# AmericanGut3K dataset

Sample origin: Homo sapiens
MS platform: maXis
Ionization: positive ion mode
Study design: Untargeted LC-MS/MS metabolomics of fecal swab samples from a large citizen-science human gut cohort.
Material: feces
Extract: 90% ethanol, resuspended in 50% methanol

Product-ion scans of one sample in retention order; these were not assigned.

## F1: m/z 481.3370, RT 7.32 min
peak_mz	RelativeIntensity
89.0578	129
133.0852	275
175.0942	45
177.1134	83
283.2646	999
284.2665	205
479.3347	73

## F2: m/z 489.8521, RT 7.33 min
peak_mz	RelativeIntensity
87.0453	49
89.0602	163
133.0861	62
171.1385	54
177.1088	102
239.2424	41
283.2635	999
284.2675	225
488.2970	58

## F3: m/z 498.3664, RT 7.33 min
peak_mz	RelativeIntensity
89.0590	130
109.1006	48
133.0863	57
283.2625	999
284.2673	165
479.3900	97
489.8555	46
492.3305	59
495.3263	85
495.5743	54
496.3308	63

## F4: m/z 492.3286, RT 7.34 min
peak_mz	RelativeIntensity
89.0588	102
109.1005	63
133.0847	101
177.1106	69
188.1057	41
239.2365	71
283.2628	999
284.2680	293
373.2148	41
490.3902	51

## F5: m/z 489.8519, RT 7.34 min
peak_mz	RelativeIntensity
89.0601	111
95.0854	45
133.0848	121
255.2313	45
283.2631	999
284.2652	171
487.3055	45
488.3031	179

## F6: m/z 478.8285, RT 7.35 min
peak_mz	RelativeIntensity
87.0444	41
89.0587	197
133.0862	133
177.1132	117
239.2386	77
283.2627	999
284.2687	177

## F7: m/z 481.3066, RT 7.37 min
peak_mz	RelativeIntensity
89.0589	167
95.0844	46
133.0866	144
177.1165	58
283.2622	999
284.2666	244
479.3260	56
481.3071	709

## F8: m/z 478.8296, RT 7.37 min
peak_mz	RelativeIntensity
85.1022	47
89.0593	115
133.0866	51
283.2628	999
284.2659	120

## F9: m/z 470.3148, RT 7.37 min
peak_mz	RelativeIntensity
85.0963	42
89.0595	138
111.1198	41
121.1034	45
133.0835	110
138.0466	48
177.1101	45
221.1371	73
276.1642	45
276.2894	40
283.2616	999
284.2670	188
322.3086	47
329.2389	44
353.2253	48
402.2713	42
467.5370	110
468.3299	66
470.3148	122

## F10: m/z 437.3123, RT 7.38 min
peak_mz	RelativeIntensity
89.0598	136
98.9855	62
133.0849	262
155.1017	43
177.1120	92
283.2620	999
284.2683	69
377.2696	59

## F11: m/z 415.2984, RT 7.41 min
peak_mz	RelativeIntensity
81.0723	75
89.0581	349
95.0841	42
109.1007	80
121.0985	41
124.1244	58
133.0846	253
135.1186	44
137.1316	49
147.1221	42
155.0994	62
159.1260	67
177.1171	94
178.1146	53
189.1320	72
198.0863	54
221.1372	41
239.2342	90
265.1608	77
283.2638	999
284.2657	387
378.4121	44
385.8267	44
394.3354	45
399.3300	58
412.7554	162
413.3226	188

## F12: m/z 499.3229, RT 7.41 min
peak_mz	RelativeIntensity
81.0716	172
83.0841	57
97.0628	58
133.0856	249
142.0265	72
165.1332	68
168.1068	72
177.1119	62
187.1443	60
188.0994	100
199.1265	66
221.1379	60
227.1954	64
246.1950	62
256.2398	68
261.2592	170
283.2588	341
324.2636	62
327.2643	58
381.2946	79
427.3054	58
441.3277	83
442.3271	81
457.3292	57
481.3332	68
495.5493	55
497.4318	55
499.3209	999
